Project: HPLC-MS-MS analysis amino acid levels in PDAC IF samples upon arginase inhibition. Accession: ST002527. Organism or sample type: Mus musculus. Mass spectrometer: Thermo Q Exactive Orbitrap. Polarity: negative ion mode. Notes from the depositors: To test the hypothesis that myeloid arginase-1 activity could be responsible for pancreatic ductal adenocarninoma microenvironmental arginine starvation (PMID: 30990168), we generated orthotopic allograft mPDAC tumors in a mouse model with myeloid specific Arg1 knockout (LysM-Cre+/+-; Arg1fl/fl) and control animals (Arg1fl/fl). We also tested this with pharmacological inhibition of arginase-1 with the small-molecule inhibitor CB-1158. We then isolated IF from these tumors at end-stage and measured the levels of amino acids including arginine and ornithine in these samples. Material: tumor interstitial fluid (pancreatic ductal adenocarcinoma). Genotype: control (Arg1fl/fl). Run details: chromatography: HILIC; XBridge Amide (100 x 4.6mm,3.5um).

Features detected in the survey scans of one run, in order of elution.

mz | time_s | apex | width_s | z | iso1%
297.0608 | 544 | 1.2e5 | 6 | - | -
232.0229 | 544 | 9.9e4 | 6 | - | -
190.0457 | 544 | 8.5e4 | 6 | - | -
274.0444 | 544 | 7.8e4 | 6 | - | -
89.0376 | 544 | 7.4e4 | 17 | - | -
130.0808 | 544 | 7.4e4 | 10 | - | -
322.0451 | 544 | 7.1e4 | 13 | - | -
190.0358 | 544 | 6.4e4 | 9 | - | -
171.0412 | 544 | 6.2e4 | 17 | - | -
307.0930 | 544 | 6.1e4 | 9 | - | -
187.9967 | 544 | 5.1e4 | 6 | - | -
420.0813 | 544 | 4.3e4 | 6 | - | -
165.0227 | 544 | 4.0e4 | 9 | - | -
236.0651 | 544 | 3.8e4 | 10 | - | -
206.0194 | 545 | 7.1e5 | 10 | - | -
375.0595 | 545 | 6.6e5 | 10 | - | -
229.0119 | 545 | 6.3e5 | 22 | 1 | 9
229.0231 | 545 | 4.9e5 | 11 | - | -
268.9832 | 545 | 4.5e5 | 16 | - | -
261.0504 | 545 | 4.0e5 | 10 | - | -
272.0653 | 545 | 2.9e5 | 10 | - | -
265.0749 | 545 | 1.8e5 | 20 | - | -
89.0151 | 545 | 1.6e5 | 9 | - | -
186.0383 | 545 | 1.5e5 | 10 | - | -
299.9894 | 545 | 1.2e5 | 10 | - | -
263.0664 | 545 | 1.1e5 | 9 | - | -
89.0364 | 545 | 1.1e5 | 20 | - | -
221.0307 | 545 | 9.4e4 | 9 | - | -
327.0005 | 545 | 7.5e4 | 13 | - | -
276.0788 | 545 | 7.3e4 | 10 | - | -
120.0166 | 545 | 7.1e4 | 14 | - | -
359.0858 | 545 | 6.6e4 | 9 | - | -
208.0176 | 545 | 5.4e4 | 9 | - | -
217.0118 | 545 | 4.7e4 | 19 | - | -
113.0487 | 545 | 4.6e4 | 10 | - | -
180.0595 | 545 | 4.1e4 | 11 | - | -
83.0142 | 545 | 3.8e4 | 14 | - | -
130.0591 | 545 | 3.7e4 | 14 | - | -
252.0393 | 546 | 3.5e5 | 10 | - | -
154.0577 | 546 | 2.9e5 | 26 | - | -
473.0364 | 546 | 2.0e5 | 10 | - | -
267.9632 | 546 | 9.4e4 | 19 | - | -
377.0576 | 546 | 9.0e4 | 9 | - | -
216.0280 | 546 | 8.8e4 | 19 | - | -
97.0294 | 546 | 6.9e4 | 14 | - | -
475.0345 | 546 | 4.7e4 | 7 | - | -
401.9741 | 546 | 3.5e4 | 11 | - | -
88.0184 | 546 | 2.7e4 | 11 | - | -
323.0289 | 548 | 3.8e5 | 17 | 1 | 12
117.0751 | 548 | 2.3e5 | 29 | - | -
281.0876 | 548 | 1.4e5 | 14 | - | -
266.9678 | 548 | 1.1e5 | 17 | - | -
387.1146 | 548 | 1.0e5 | 13 | - | -
397.9670 | 548 | 1.0e5 | 10 | - | -
97.9768 | 548 | 7.8e4 | 9 | - | -
263.0772 | 548 | 7.8e4 | 11 | - | -
370.0430 | 548 | 6.8e4 | 10 | - | -
281.9786 | 548 | 6.4e4 | 19 | - | -
89.4171 | 548 | 5.4e4 | 17 | - | -
303.9968 | 548 | 4.8e4 | 10 | - | -
361.0440 | 548 | 4.5e4 | 9 | - | -
306.9394 | 548 | 4.4e4 | 10 | - | -
289.9950 | 548 | 3.8e4 | 11 | - | -
157.0434 | 549 | 4.1e5 | 14 | - | -
221.0666 | 549 | 3.4e5 | 17 | - | -
439.0862 | 549 | 1.6e5 | 14 | - | -
404.9169 | 549 | 1.3e5 | 13 | - | -
314.9801 | 549 | 8.3e4 | 19 | - | -
485.0922 | 549 | 5.2e4 | 10 | - | -
365.9405 | 549 | 4.8e4 | 9 | - | -
345.9616 | 549 | 4.1e4 | 6 | - | -
387.9725 | 549 | 3.6e4 | 9 | - | -
495.9437 | 549 | 3.3e4 | 6 | - | -
149.0609 | 549 | 3.1e4 | 10 | - | -
499.1070 | 551 | 2.1e5 | 13 | - | -
329.0306 | 551 | 1.9e5 | 13 | - | -
156.9774 | 551 | 1.8e5 | 19 | - | -
366.9606 | 551 | 1.3e5 | 17 | - | -
210.0284 | 551 | 1.1e5 | 14 | - | -
128.9596 | 551 | 9.9e4 | 17 | - | -
247.9844 | 551 | 8.9e4 | 11 | - | -
319.0439 | 551 | 5.8e4 | 13 | - | -
126.0309 | 551 | 3.8e4 | 20 | - | -
113.0005 | 551 | 2.0e4 | 7 | - | -
156.9363 | 552 | 4.9e5 | 7 | - | -
186.0174 | 552 | 4.1e5 | 20 | - | -
172.0018 | 552 | 3.8e5 | 20 | - | -
157.0123 | 552 | 3.0e5 | 20 | - | -
310.9345 | 552 | 2.2e5 | 14 | - | -
157.9124 | 552 | 1.9e5 | 9 | - | -
156.0793 | 552 | 1.9e5 | 16 | - | -
300.0492 | 552 | 1.6e5 | 16 | - | -
326.9893 | 552 | 1.3e5 | 17 | - | -
366.9847 | 552 | 1.1e5 | 19 | - | -
212.0331 | 552 | 9.8e4 | 16 | - | -
464.9621 | 552 | 9.3e4 | 13 | - | -
347.0403 | 552 | 8.1e4 | 16 | - | -
360.9850 | 552 | 7.8e4 | 14 | - | -
268.9471 | 552 | 7.6e4 | 14 | - | -
364.9456 | 552 | 7.5e4 | 14 | - | -
162.9572 | 552 | 6.5e4 | 13 | - | -
118.9308 | 552 | 6.2e4 | 14 | - | -
164.0118 | 552 | 6.1e4 | 10 | - | -
199.0015 | 552 | 5.3e4 | 11 | - | -
94.9250 | 552 | 5.0e4 | 13 | - | -
127.0150 | 552 | 5.0e4 | 20 | - | -
235.0816 | 552 | 4.2e4 | 7 | - | -
230.9235 | 554 | 1.1e5 | 14 | - | -
139.9760 | 554 | 1.1e5 | 19 | - | -
92.9281 | 554 | 7.7e4 | 6 | - | -
480.9323 | 554 | 6.6e4 | 11 | - | -
452.9021 | 554 | 6.2e4 | 11 | - | -
139.0513 | 554 | 5.5e4 | 19 | - | -
366.9251 | 554 | 4.2e4 | 7 | - | -
436.9068 | 555 | 4.7e5 | 11 | 1 | 8
240.9522 | 555 | 4.5e5 | 14 | - | -
328.9007 | 555 | 2.6e5 | 13 | - | -
408.9116 | 555 | 2.0e5 | 11 | - | -
454.9179 | 555 | 1.9e5 | 11 | - | -
356.9407 | 555 | 1.9e5 | 13 | - | -
426.8780 | 555 | 1.8e5 | 11 | - | -
284.9786 | 555 | 1.5e5 | 16 | - | -
330.8980 | 555 | 1.4e5 | 13 | - | -
382.9560 | 555 | 1.4e5 | 11 | - | -
428.8474 | 555 | 1.0e5 | 9 | - | -
105.0457 | 555 | 9.3e4 | 110 | - | -
156.0762 | 555 | 9.2e4 | 16 | - | -
258.9639 | 555 | 8.4e4 | 14 | - | -
83.0254 | 555 | 8.0e4 | 9 | - | -
242.9501 | 555 | 7.8e4 | 11 | - | -
159.9651 | 555 | 6.3e4 | 14 | - | -
180.0876 | 555 | 6.1e4 | 17 | - | -
98.9557 | 555 | 4.3e4 | 6 | - | -
88.2384 | 555 | 3.4e4 | 10 | - | -
194.9370 | 556 | 2.5e5 | 10 | - | -
330.8703 | 556 | 2.0e5 | 10 | - | -
172.9858 | 556 | 1.2e5 | 20 | - | -
228.0643 | 556 | 1.0e5 | 21 | - | -
428.8750 | 556 | 9.0e4 | 11 | - | -
143.9706 | 556 | 7.4e4 | 17 | - | -
201.0170 | 556 | 7.4e4 | 13 | - | -
232.8932 | 556 | 6.2e4 | 7 | - | -
384.9537 | 556 | 5.8e4 | 10 | - | -
398.0271 | 556 | 4.6e4 | 16 | - | -
156.5812 | 558 | 3.9e5 | 7 | - | -
157.1972 | 558 | 3.1e5 | 16 | - | -
156.7834 | 558 | 2.6e5 | 16 | - | -
97.9769 | 558 | 1.6e5 | 14 | - | -
89.2004 | 558 | 9.5e4 | 11 | - | -
333.0595 | 559 | 6.8e5 | 13 | - | -
141.0620 | 559 | 6.4e5 | 9 | - | -
157.0034 | 559 | 2.4e5 | 13 | - | -
392.9378 | 559 | 1.8e5 | 10 | - | -
431.0369 | 559 | 9.0e4 | 10 | - | -
314.8962 | 559 | 7.1e4 | 7 | - | -
202.9389 | 559 | 6.8e4 | 14 | - | -
136.9418 | 559 | 6.4e4 | 17 | - | -
420.9329 | 561 | 3.8e5 | 11 | - | -
157.0015 | 561 | 2.7e5 | 20 | - | -
140.9700 | 561 | 2.2e5 | 13 | - | -
410.9040 | 561 | 1.4e5 | 9 | - | -
214.9496 | 561 | 1.1e5 | 9 | - | -
157.4011 | 561 | 1.1e5 | 19 | - | -
438.9451 | 561 | 8.2e4 | 10 | - | -
236.0655 | 561 | 7.8e4 | 7 | - | -
307.1149 | 561 | 7.6e4 | 10 | - | -
314.9241 | 561 | 7.5e4 | 9 | - | -
422.9303 | 561 | 6.4e4 | 6 | - | -
322.9557 | 562 | 5.5e5 | 11 | 1 | 13
141.0349 | 562 | 5.0e5 | 13 | - | -
140.6677 | 562 | 2.6e5 | 9 | - | -
312.9265 | 562 | 1.9e5 | 11 | - | -
294.9606 | 562 | 1.5e5 | 13 | - | -
474.9408 | 562 | 6.5e4 | 6 | - | -
224.9783 | 563 | 4.8e5 | 13 | - | -
141.7984 | 563 | 1.0e5 | 13 | - | -
396.9266 | 563 | 8.1e4 | 6 | - | -
340.9666 | 563 | 7.3e4 | 9 | - | -
97.0260 | 563 | 6.7e4 | 6 | - | -
415.0630 | 563 | 6.4e4 | 7 | - | -
404.9589 | 565 | 5.1e5 | 10 | - | -
486.9617 | 565 | 2.9e5 | 14 | - | -
296.9527 | 565 | 2.7e5 | 19 | - | -
278.9865 | 565 | 2.2e5 | 10 | - | -
376.9640 | 565 | 2.2e5 | 10 | - | -
269.0044 | 565 | 1.6e5 | 11 | - | -
394.9301 | 565 | 1.4e5 | 10 | - | -
458.9670 | 565 | 1.4e5 | 13 | - | -
337.0544 | 565 | 1.2e5 | 17 | - | -
476.9330 | 565 | 1.0e5 | 9 | - | -
140.2431 | 565 | 7.8e4 | 9 | - | -
406.9566 | 565 | 7.7e4 | 6 | - | -
80.2513 | 565 | 7.0e4 | 10 | - | -
448.9847 | 565 | 6.8e4 | 6 | - | -
351.0079 | 566 | 1.7e5 | 14 | - | -
140.2371 | 566 | 1.4e5 | 9 | - | -
433.0114 | 566 | 1.2e5 | 14 | - | -
380.9530 | 566 | 1.2e5 | 19 | - | -
488.0053 | 566 | 1.1e5 | 31 | - | -
298.9499 | 566 | 1.1e5 | 11 | - | -
245.0765 | 566 | 1.0e5 | 21 | - | -
311.0149 | 566 | 8.1e4 | 7 | - | -
227.0654 | 566 | 8.1e4 | 13 | - | -
127.0402 | 566 | 7.9e4 | 20 | - | -
170.0436 | 568 | 5.6e5 | 53 | - | -
141.0068 | 568 | 5.5e5 | 13 | - | -
128.0046 | 568 | 5.0e5 | 44 | - | -
82.0034 | 568 | 2.8e5 | 11 | - | -
142.0659 | 568 | 9.8e4 | 21 | - | -
156.0277 | 569 | 3.1e5 | 30 | - | -
321.0804 | 569 | 2.8e5 | 16 | - | -
144.0245 | 569 | 1.9e5 | 58 | - | -
323.9985 | 569 | 1.7e5 | 19 | - | -
129.0058 | 569 | 1.6e5 | 21 | - | -
140.0090 | 569 | 8.6e4 | 14 | - | -
378.9560 | 571 | 2.6e5 | 20 | - | -
225.0616 | 571 | 2.3e5 | 11 | - | -
442.9931 | 571 | 2.0e5 | 14 | - | -
215.0329 | 571 | 1.1e5 | 19 | - | -
92.9280 | 571 | 7.5e4 | 21 | - | -
253.0093 | 571 | 7.1e4 | 19 | - | -
470.9878 | 572 | 4.3e5 | 20 | - | -
140.2398 | 572 | 4.1e5 | 14 | - | -
112.9857 | 572 | 1.4e5 | 35 | - | -
200.9727 | 572 | 1.3e5 | 54 | - | -
127.0063 | 572 | 1.2e5 | 51 | - | -
253.2173 | 572 | 9.1e4 | 103 | - | -
321.1538 | 572 | 5.2e4 | 11 | - | -
140.9959 | 573 | 7.1e5 | 7 | - | -
360.9899 | 573 | 2.5e5 | 61 | - | -
406.0019 | 573 | 2.1e5 | 20 | - | -
374.0145 | 573 | 1.9e5 | 40 | - | -
96.7584 | 573 | 1.1e5 | 45 | - | -
141.9742 | 573 | 1.0e5 | 27 | - | -
223.0573 | 573 | 9.8e4 | 41 | - | -
82.0033 | 575 | 3.5e5 | 7 | - | -
223.1111 | 575 | 1.9e5 | 31 | - | -
308.0309 | 575 | 1.2e5 | 41 | - | -
252.0465 | 575 | 8.8e4 | 44 | - | -
140.6105 | 575 | 8.7e4 | 10 | - | -
124.0016 | 576 | 7.0e5 | 55 | - | -
417.0373 | 576 | 2.6e5 | 40 | - | -
305.1694 | 576 | 1.5e5 | 31 | - | -
460.9590 | 576 | 1.4e5 | 33 | - | -
181.0718 | 576 | 1.4e5 | 17 | - | -
298.9319 | 576 | 1.2e5 | 57 | - | -
108.0425 | 576 | 5.9e4 | 7 | - | -
198.9754 | 578 | 3.8e5 | 45 | - | -
141.0528 | 578 | 2.2e5 | 18 | - | -
140.9868 | 578 | 2.0e5 | 26 | - | -
196.0590 | 578 | 1.3e5 | 43 | - | -
61.0200 | 578 | 6.4e4 | 10 | - | -
253.0306 | 579 | 7.0e5 | 47 | - | -
280.9786 | 579 | 6.5e5 | 54 | - | -
127.9964 | 579 | 3.8e5 | 53 | - | -
198.0749 | 579 | 2.1e5 | 31 | - | -
76.2576 | 579 | 1.9e5 | 44 | - | -
386.8232 | 579 | 8.3e4 | 33 | - | -
335.0340 | 581 | 3.9e5 | 45 | - | -
172.0311 | 581 | 2.3e5 | 53 | - | -
212.0904 | 581 | 1.8e5 | 50 | - | -
446.9816 | 581 | 1.1e5 | 23 | - | -
380.9352 | 581 | 1.0e5 | 40 | - | -
334.0496 | 581 | 8.2e4 | 18 | - | -
140.6676 | 582 | 5.2e5 | 13 | - | -
141.3656 | 582 | 4.9e5 | 15 | - | -
222.9282 | 582 | 1.5e5 | 44 | - | -
304.8763 | 582 | 1.2e5 | 35 | - | -
148.0441 | 582 | 9.6e4 | 13 | - | -
219.1077 | 583 | 7.7e4 | 31 | - | -
141.7994 | 585 | 4.7e5 | 21 | - | -
140.2413 | 585 | 4.4e5 | 8 | - | -
305.0088 | 585 | 3.5e5 | 8 | - | -
304.9995 | 585 | 2.3e5 | 26 | - | -
223.0054 | 585 | 2.2e5 | 42 | - | -
185.0431 | 585 | 1.2e5 | 24 | - | -
387.2337 | 585 | 8.3e4 | 42 | - | -
304.9896 | 585 | 7.6e4 | 10 | - | -
89.0478 | 585 | 6.4e4 | 10 | - | -
223.0109 | 586 | 4.2e5 | 44 | - | -
282.9756 | 586 | 2.7e5 | 44 | - | -
97.0264 | 586 | 9.8e4 | 31 | - | -
305.0833 | 586 | 7.5e4 | 34 | - | -
180.0418 | 586 | 7.1e4 | 11 | - | -
141.3674 | 588 | 6.0e5 | 16 | - | -
223.0314 | 588 | 5.7e5 | 51 | - | -
282.9576 | 588 | 4.6e5 | 48 | - | -
222.9311 | 588 | 2.1e5 | 26 | - | -
223.0292 | 589 | 4.1e5 | 47 | - | -
305.0376 | 589 | 3.9e5 | 37 | - | -
444.9851 | 589 | 3.4e5 | 45 | - | -
223.0346 | 589 | 2.3e5 | 45 | 3 | 42
155.0323 | 589 | 1.7e5 | 35 | - | -
304.8811 | 589 | 1.7e5 | 41 | - | -
140.8402 | 591 | 6.6e5 | 6 | - | -
140.6696 | 591 | 3.8e5 | 6 | - | -
140.8431 | 591 | 2.6e5 | 40 | - | -
342.9790 | 591 | 1.4e5 | 40 | - | -
121.0140 | 591 | 8.4e4 | 10 | - | -
305.5825 | 591 | 8.0e4 | 25 | - | -
365.2679 | 591 | 4.4e4 | 16 | - | -
141.0368 | 592 | 7.0e5 | 7 | - | -
364.9611 | 592 | 3.7e5 | 44 | - | -
446.9642 | 592 | 2.7e5 | 37 | - | -
89.0278 | 592 | 1.5e5 | 7 | - | -
129.0197 | 592 | 1.4e5 | 23 | - | -
472.0373 | 592 | 8.9e4 | 38 | - | -
362.9819 | 593 | 4.8e5 | 48 | - | -
140.2397 | 593 | 4.4e5 | 21 | - | -
281.9819 | 593 | 6.0e4 | 26 | - | -
141.0276 | 595 | 5.8e5 | 47 | - | -
141.8010 | 596 | 7.3e5 | 10 | - | -
140.2409 | 596 | 6.9e5 | 6 | - | -
117.9758 | 596 | 1.0e5 | 48 | - | -
253.2174 | 596 | 8.4e4 | 30 | - | -
387.2287 | 596 | 6.9e4 | 33 | - | -
260.9756 | 597 | 4.9e5 | 48 | - | -
140.6692 | 597 | 3.1e5 | 11 | - | -
387.0000 | 597 | 2.6e5 | 8 | - | -
140.9926 | 597 | 1.6e5 | 40 | - | -
140.9831 | 597 | 1.5e5 | 31 | - | -
140.6102 | 597 | 6.9e4 | 7 | - | -
102.9568 | 597 | 5.1e4 | 11 | - | -
141.0318 | 599 | 4.9e5 | 13 | - | -
141.0007 | 599 | 4.9e5 | 23 | - | -
82.0034 | 599 | 3.4e5 | 16 | - | -
141.0299 | 599 | 3.2e5 | 6 | - | -
143.0232 | 599 | 2.1e5 | 23 | - | -
125.0247 | 599 | 5.9e4 | 30 | - | -
410.9876 | 600 | 3.0e5 | 37 | - | -
223.1086 | 600 | 1.5e5 | 18 | - | -
97.0264 | 600 | 7.0e4 | 19 | - | -
66.0178 | 600 | 6.8e4 | 18 | - | -
364.9790 | 602 | 2.0e5 | 42 | - | -
155.0326 | 602 | 1.6e5 | 16 | - | -
386.0215 | 602 | 1.2e5 | 33 | - | -
140.9868 | 602 | 1.1e5 | 26 | - | -
381.0095 | 602 | 1.0e5 | 27 | - | -
200.9545 | 602 | 8.7e4 | 23 | - | -
124.0076 | 602 | 8.1e4 | 10 | - | -
141.0355 | 603 | 5.3e5 | 6 | - | -
141.3689 | 603 | 2.6e5 | 18 | - | -
492.9904 | 603 | 1.7e5 | 24 | - | -
140.9804 | 603 | 1.6e5 | 23 | - | -
171.0065 | 603 | 9.8e4 | 117 | - | -
341.9744 | 603 | 9.1e4 | 40 | - | -
264.0158 | 603 | 6.1e4 | 37 | - | -
121.0316 | 603 | 5.8e4 | 19 | - | -
304.0181 | 605 | 5.1e5 | 33 | - | -
141.3658 | 605 | 3.5e5 | 9 | - | -
462.9385 | 605 | 9.7e4 | 35 | - | -
363.9855 | 605 | 6.4e4 | 31 | - | -
141.0377 | 606 | 5.2e5 | 10 | - | -
427.0192 | 606 | 4.5e5 | 45 | 1 | 19
141.8022 | 606 | 1.6e5 | 26 | - | -
151.0614 | 606 | 1.0e5 | 9 | - | -
303.2331 | 606 | 8.5e4 | 14 | - | -
326.0000 | 607 | 4.2e5 | 31 | - | -
408.0035 | 607 | 2.7e5 | 31 | - | -
78.9592 | 609 | 2.6e5 | 23 | - | -
129.0196 | 609 | 1.4e5 | 21 | - | -
490.0063 | 609 | 1.4e5 | 28 | - | -
141.0464 | 609 | 1.1e5 | 21 | - | -
92.0346 | 609 | 8.0e4 | 34 | - | -
426.9618 | 609 | 5.4e4 | 36 | - | -
463.0128 | 609 | 5.3e4 | 21 | - | -
141.0352 | 612 | 5.3e5 | 7 | 3 | 36
346.0190 | 612 | 9.2e4 | 24 | - | -
141.0446 | 612 | 8.9e4 | 22 | - | -
142.0658 | 612 | 5.7e4 | 16 | - | -
141.0284 | 613 | 4.1e5 | 11 | - | -
140.6661 | 613 | 2.8e5 | 7 | - | -
140.9877 | 613 | 9.9e4 | 16 | - | -
102.9567 | 613 | 6.5e4 | 9 | - | -
121.0823 | 613 | 3.5e4 | 22 | - | -
140.9602 | 615 | 1.3e5 | 14 | - | -
299.0063 | 615 | 1.1e5 | 69 | - | -
423.9773 | 615 | 8.7e4 | 31 | - | -
222.9324 | 615 | 5.7e4 | 12 | - | -
282.2520 | 615 | 3.7e4 | 13 | - | -
338.9695 | 615 | 3.5e4 | 19 | - | -
401.9951 | 615 | 3.5e4 | 12 | - | -
140.9732 | 616 | 6.3e5 | 17 | - | -
141.0369 | 616 | 3.5e5 | 13 | - | -
122.0228 | 616 | 8.4e4 | 48 | - | -
276.9499 | 616 | 6.7e4 | 7 | - | -
201.0202 | 616 | 5.5e4 | 15 | - | -
381.0096 | 616 | 4.5e4 | 13 | - | -
376.9635 | 616 | 3.4e4 | 13 | - | -
181.0094 | 617 | 3.2e5 | 39 | - | -
389.2912 | 617 | 1.9e5 | 126 | - | -
141.0412 | 617 | 1.0e5 | 12 | - | -
243.9964 | 617 | 5.5e4 | 15 | - | -
89.0338 | 617 | 4.1e4 | 15 | - | -
140.9707 | 619 | 7.8e5 | 7 | - | -
141.3666 | 620 | 2.1e5 | 12 | - | -
406.0865 | 620 | 1.6e5 | 13 | - | -
180.0879 | 620 | 5.9e4 | 19 | - | -
346.0654 | 620 | 5.1e4 | 16 | - | -
419.3286 | 620 | 5.0e4 | 44 | - | -
